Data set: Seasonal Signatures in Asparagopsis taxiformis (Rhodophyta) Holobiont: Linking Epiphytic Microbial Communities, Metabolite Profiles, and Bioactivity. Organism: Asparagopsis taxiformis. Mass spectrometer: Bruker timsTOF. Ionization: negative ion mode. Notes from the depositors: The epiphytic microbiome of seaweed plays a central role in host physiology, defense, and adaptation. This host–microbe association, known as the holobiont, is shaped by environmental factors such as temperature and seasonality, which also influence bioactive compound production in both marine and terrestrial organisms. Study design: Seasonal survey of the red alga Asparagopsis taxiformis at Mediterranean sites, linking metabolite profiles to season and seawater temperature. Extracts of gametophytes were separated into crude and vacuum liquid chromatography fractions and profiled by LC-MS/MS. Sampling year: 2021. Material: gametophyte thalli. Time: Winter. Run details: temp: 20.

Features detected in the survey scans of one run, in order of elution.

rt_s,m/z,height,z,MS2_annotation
624,547.1555,4.0e3,-,
624,573.2000,3.9e3,-,
624,561.1811,3.8e3,-,
624,515.1751,3.3e3,-,
626,825.5728,8.6e3,1,
626,216.8331,7.0e3,-,
626,331.2870,6.6e3,-,
626,839.5882,6.6e3,1,
628,686.3087,9.4e4,1,
628,700.3242,3.4e4,1,
628,352.2860,1.3e4,-,
628,815.5439,4.8e3,1,
628,681.4120,4.6e3,-,
628,182.9889,4.3e3,-,
630,297.2803,3.5e4,1,
630,172.9107,1.3e4,-,
630,393.3741,3.6e3,-,
634,329.2884,1.2e5,1,
636,668.3183,1.2e4,1,
636,682.3341,5.6e3,-,
636,461.3629,4.7e3,-,
636,214.8351,3.5e3,-,
638,417.3403,5.9e3,1,
639,365.2850,2.3e5,1,
639,411.2904,4.9e4,1,
639,425.3065,1.4e4,1,
639,876.4848,6.3e3,1,
639,832.3236,5.7e3,1,
639,720.2941,5.3e3,1,
641,423.3115,1.8e4,-,
641,818.3079,5.4e3,1,
641,460.3309,4.9e3,-,
643,695.4276,2.5e4,1,
643,112.9857,2.3e4,-,
643,326.2701,1.3e4,1,
643,306.1997,1.1e4,-,
643,409.3109,7.3e3,-,
643,307.1956,4.2e3,-,
643,403.3249,4.1e3,-,
643,711.4226,4.1e3,-,
643,736.2889,3.7e3,-,
643,218.8310,3.7e3,-,
645,519.3907,3.3e5,1,
645,617.4823,1.1e5,1,
645,505.3897,1.5e4,-,
645,311.2958,1.4e4,-,
645,491.3745,1.3e4,1,
645,441.3374,1.2e4,-,
645,690.5803,1.2e4,1,
645,687.5052,1.0e4,1,
645,663.4878,8.6e3,1,
645,423.4208,7.9e3,1,
645,547.4229,7.7e3,1,
645,701.5226,7.4e3,1,
645,293.1763,6.7e3,1,
645,943.1382,5.5e3,1,
645,707.4894,3.8e3,-,
645,282.2809,3.6e3,-,
645,941.1387,3.5e3,-,
647,449.2945,5.5e4,1,
647,118.9183,5.0e4,-,
647,831.6750,9.8e3,1,
647,162.9828,9.0e3,-,
647,161.1005,7.3e3,-,
647,130.9442,5.8e3,-,
647,505.3324,5.1e3,-,
647,503.4834,4.3e3,1,
647,172.8431,4.1e3,-,
649,126.9051,6.8e5,-,
649,713.4385,6.6e4,1,
649,172.9107,4.2e4,-,
649,534.1777,1.9e4,-,
649,536.1750,1.5e4,-,
649,196.8429,6.8e3,-,
649,198.8400,3.7e3,-,
651,372.3042,5.8e3,-,
653,336.3274,2.9e5,1,
653,396.3485,2.5e4,1,
653,172.9581,7.3e3,-,
653,232.9249,6.5e3,-,
653,299.2019,5.3e3,-,
653,724.4562,3.3e3,-,
655,654.3028,2.8e4,1,
655,693.4125,7.6e3,-,
655,681.4123,6.6e3,1,
655,669.4106,5.6e3,-,
656,462.3592,3.2e4,1,
656,785.6695,2.8e4,1,
656,717.4375,2.0e4,1,
656,484.3059,1.7e4,1,
656,731.4511,1.5e4,1,
656,597.3682,8.5e3,1,
656,886.6620,7.6e3,1,
656,707.4080,6.5e3,1,
656,725.4406,6.5e3,1,
656,840.6565,6.0e3,1,
656,787.5568,4.0e3,1,
658,718.3146,1.2e6,1,C37H42F2N7O6-
658,704.2990,1.1e6,1,
658,312.2911,3.7e5,1,C19H38NO2-
658,694.2703,3.0e5,1,
658,473.3853,2.5e5,1,
658,533.4063,1.6e5,1,
658,423.0275,5.4e4,1,
658,409.0117,2.4e4,1,
658,598.2752,2.1e4,1,
658,677.4491,1.0e4,1,
658,638.2879,7.1e3,1,
658,454.2733,6.4e3,-,
658,900.6780,5.5e3,1,
658,729.6256,5.4e3,1,
658,719.5497,4.7e3,1,
658,737.4675,4.5e3,1,
658,525.3105,4.4e3,1,
658,121.0295,3.7e3,-,
658,876.6325,3.6e3,1,
658,485.2711,3.5e3,-,
658,765.5553,3.4e3,1,
660,509.3619,1.9e5,1,
660,687.5783,1.7e5,1,
660,677.5496,1.0e5,1,
660,701.5940,1.0e5,1,
660,533.3522,6.5e4,1,
660,239.0779,3.8e4,1,
660,641.5731,3.6e4,1,
660,579.3575,3.4e4,1,
660,653.4590,3.0e4,1,
660,551.3627,2.4e4,1,
660,593.3739,2.3e4,1,
660,365.1642,1.7e4,1,
660,658.2920,1.2e4,1,
660,611.3296,9.8e3,1,
660,578.2688,9.5e3,1,
660,461.3634,9.1e3,-,
660,715.6093,8.9e3,1,
660,705.5812,8.3e3,1,
660,569.3290,7.4e3,1,
660,761.5782,6.4e3,1,
660,723.4546,6.1e3,-,
660,825.5727,6.0e3,-,
660,549.3837,4.8e3,1,
660,419.1516,4.3e3,-,
660,721.5002,3.9e3,-,
660,815.5886,3.9e3,1,
660,755.5271,3.7e3,1,
660,194.9061,3.7e3,-,
660,479.3050,3.7e3,1,
662,587.3395,3.4e4,1,
662,821.6455,9.2e3,1,
662,668.3179,9.0e3,1,
662,509.2616,5.3e3,1,
662,884.5482,4.1e3,1,
662,850.5060,4.1e3,1,
662,357.3197,3.7e3,-,
662,299.0448,3.6e3,-,
662,874.5184,3.5e3,1,
662,773.5408,3.4e3,1,
662,515.2816,3.4e3,-,
662,561.4399,3.4e3,-,
662,799.5569,3.3e3,1,
664,648.3116,1.3e4,1,
664,493.3898,9.5e3,-,
664,662.3277,7.1e3,1,
664,801.5724,5.7e3,1,
664,380.7144,5.3e3,-,
664,467.3743,4.8e3,-,
664,495.3696,4.5e3,-,
664,221.0673,4.3e3,-,
664,759.6175,3.8e3,-,
664,127.0013,3.8e3,-,
664,840.4778,3.7e3,-,
664,537.3935,3.6e3,1,
666,116.9285,1.7e5,-,
666,709.4077,1.3e4,1,
667,311.2960,6.4e4,-,
667,114.9341,9.5e3,-,
667,141.0170,3.3e3,-,
668,117.9287,2.2e4,-,
668,199.1705,9.6e3,-,
668,504.3828,8.1e3,-,
668,118.9266,5.8e3,-,
670,514.4116,2.5e4,1,
670,528.4271,2.3e4,1,
670,564.3450,9.2e3,1,
670,791.5370,3.8e3,1,
671,337.3117,4.9e4,1,
671,434.3090,1.7e4,1,
674,364.3224,6.5e4,1,
676,130.9442,5.5e3,-,
676,451.4520,4.1e3,1,
679,460.3431,1.6e4,1,
679,367.3001,4.9e3,1,
679,422.3276,4.1e3,-,
681,282.2804,1.9e4,1,
681,672.2733,4.5e3,-,
682,686.3084,1.3e5,1,
682,687.5045,4.1e3,1,
684,700.3241,4.1e4,1,
684,676.2789,8.4e3,1,
684,563.4312,5.0e3,1,
687,695.4278,6.9e3,-,
688,505.3900,4.9e3,-,
688,491.3741,4.9e3,-,
688,445.3686,4.1e3,-,
691,100.9337,1.3e4,-,
695,154.9474,4.2e3,-,
698,236.9164,2.5e4,-,
700,238.9125,1.4e4,-,
700,122.9695,9.8e3,-,
700,318.8856,4.7e3,-,
700,237.9160,4.7e3,-,
700,240.9084,4.2e3,-,
701,178.9453,6.1e3,-,
702,134.8948,3.5e4,-,
702,136.8919,1.3e4,-,
702,200.8931,8.6e3,1,
702,198.8973,5.0e3,-,
702,277.8751,4.2e3,-,
702,135.8949,3.9e3,-,
702,180.9411,3.3e3,-,
703,276.8753,1.9e4,-,
703,278.8721,4.6e3,-,
706,354.8557,3.4e3,-,
707,196.9025,4.0e3,-,
712,246.8987,5.4e3,-,
713,286.8911,4.3e3,-,
715,118.9518,5.4e3,-,
717,352.8630,6.2e3,-,
717,392.8561,4.0e3,-,
720,310.8783,3.9e3,-,
720,176.8955,3.8e3,-,
722,194.9061,2.9e4,-,
722,244.8752,3.4e3,-,
727,546.8256,5.4e3,-,
727,408.8557,3.8e3,-,
727,434.8558,3.4e3,-,
729,506.8329,1.1e4,-,
729,195.9061,5.0e3,-,
729,718.7615,4.8e3,-,
729,632.7948,4.3e3,-,
730,440.8609,1.7e4,-,
730,612.7975,1.2e4,1,
730,367.8831,1.0e4,1,
730,824.7252,6.3e3,-,
730,665.7805,4.3e3,-,
731,100.9858,1.5e4,-,
731,312.9147,1.1e4,-,
731,384.8771,3.9e3,-,
731,375.8703,3.5e3,-,
731,272.8838,3.5e3,-,
732,334.8967,3.3e4,1,
732,347.8868,1.3e4,1,
732,416.8422,5.8e3,-,
733,400.8685,4.0e4,-,
733,188.9395,3.4e4,-,
733,294.9043,2.4e4,-,
733,228.9321,2.3e4,-,
733,579.8123,4.2e3,1,
733,417.8615,3.4e3,-,
733,559.8161,3.3e3,-,
734,144.9756,1.7e4,-,
734,206.9502,1.4e4,-,
734,350.8706,4.7e3,-,
735,376.9071,4.2e3,-,
735,456.8349,3.8e3,-,
737,140.9783,4.2e3,-,
743,162.9602,4.0e3,-,
749,141.0170,4.3e3,-,
749,370.8732,3.5e3,-,
756,224.9163,4.1e3,-,
756,264.9088,3.7e3,-,
783,176.9361,3.9e3,-,
809,222.9154,3.5e3,-,
818,328.8806,3.6e3,-,
820,144.9649,4.1e3,-,
823,239.0780,3.3e4,1,
823,261.0600,8.2e3,1,
823,221.0674,5.7e3,-,
823,301.0526,4.8e3,-,
825,293.1763,6.3e4,1,C17H25O4-
825,236.1056,1.8e4,1,
825,221.1547,1.1e4,-,
825,220.1470,7.4e3,-,
825,315.1579,5.2e3,-,
829,334.8967,1.4e4,-,
829,122.9677,9.0e3,-,
829,440.8606,4.8e3,-,
829,162.9603,3.6e3,-,
830,294.9042,1.3e4,-,
830,310.8782,3.8e3,-,
830,244.9062,3.5e3,-,
831,188.9396,2.9e4,-,
831,228.9322,1.6e4,-,
831,400.8684,1.1e4,-,
831,312.9146,6.0e3,-,
831,350.8706,3.8e3,-,
831,140.9783,3.6e3,-,
834,206.9502,1.1e4,-,
835,277.1846,8.6e3,-,
837,235.1216,1.4e4,-,
837,221.1547,9.7e3,-,
837,292.1924,6.9e3,-,
837,265.1484,3.5e3,-,
838,291.2001,6.3e3,-,
840,311.1687,4.8e3,-,
842,305.2161,3.9e3,-,
844,325.1847,5.7e3,-,
852,473.2829,3.9e3,-,
859,199.1703,4.3e3,-,
863,329.2886,1.9e4,-,
864,305.1979,1.9e4,-,
865,365.1645,8.3e3,-,
865,467.2870,5.2e3,-,
866,225.1865,3.6e3,-,
866,444.2448,3.4e3,-,
867,407.2658,2.7e4,-,
867,473.3855,1.1e4,1,
868,389.3096,1.1e4,-,
868,306.1998,4.8e3,-,
870,509.3622,7.3e3,-,
870,445.2402,5.5e3,1,
871,408.2682,8.2e3,-,
871,533.4068,4.5e3,1,
872,443.2425,1.1e4,-,
872,330.2913,5.4e3,-,
872,718.3152,3.8e3,1,
872,511.3601,3.6e3,1,
873,409.2652,3.3e3,-,
875,429.2477,3.6e3,-,
878,205.1600,4.1e4,1,
878,239.2022,3.4e3,-,
886,227.2019,2.1e4,1,
